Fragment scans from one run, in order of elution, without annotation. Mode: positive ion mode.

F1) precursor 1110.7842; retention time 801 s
mz,intensity
151.0804,14
158.9627,20
226.9516,100
265.9652,14
294.9314,21
362.9270,62
430.9102,87
431.9003,16
498.8972,19
566.8947,31
605.8974,14
634.8766,26
702.8685,25
770.8432,14

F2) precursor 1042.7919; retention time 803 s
mz,intensity
158.9630,34
214.9350,9
225.9238,9
226.9505,100
227.9536,13
294.9343,13
362.9272,42
363.9262,10
430.9106,58
431.9219,16
441.2946,14
498.9040,26
519.2910,13
566.8809,11

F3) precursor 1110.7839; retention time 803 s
mz,intensity
158.9656,14
205.2367,13
210.7623,10
226.9510,100
294.9391,13
320.8596,9
328.9494,9
357.2760,9
362.9280,34
430.9105,41
498.9013,23
566.8915,22
634.8667,15
763.1871,10

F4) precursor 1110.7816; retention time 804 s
mz,intensity
154.0697,9
226.9509,100
240.9686,9
276.9437,9
294.9333,13
329.2453,9
362.9219,34
430.9140,53
498.8919,25
499.9103,9
566.8859,37
567.9066,9
634.8719,17
819.4518,8

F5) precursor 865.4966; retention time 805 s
mz,intensity
158.9661,11
226.9542,22
252.8665,9
257.0406,8
299.0677,17
406.9082,11
430.9039,9
456.8329,10
519.2982,49
520.2993,9
524.8205,12
797.5206,100
798.5151,44
799.5129,17

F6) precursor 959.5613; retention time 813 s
mz,intensity
97.0293,12
203.0558,11
226.9481,21
267.1259,11
405.1353,30
503.8108,11
519.2908,41
680.1906,11
681.3467,70
682.3520,38
683.3546,17
797.5156,25
798.5024,20
959.5694,100

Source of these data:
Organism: Psychotria hoffmannseggiana
Instrument: impact
Preparation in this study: Plant extracts analysed at 10x, 20x or 100x dilution by LC-MS/MS on a Bruker impact QTOF.
Material: plant extract
Dose: 100x dilution
Dataset: Psychotria Plant Extracts
Keywords: Psychotria, Plant
Accession: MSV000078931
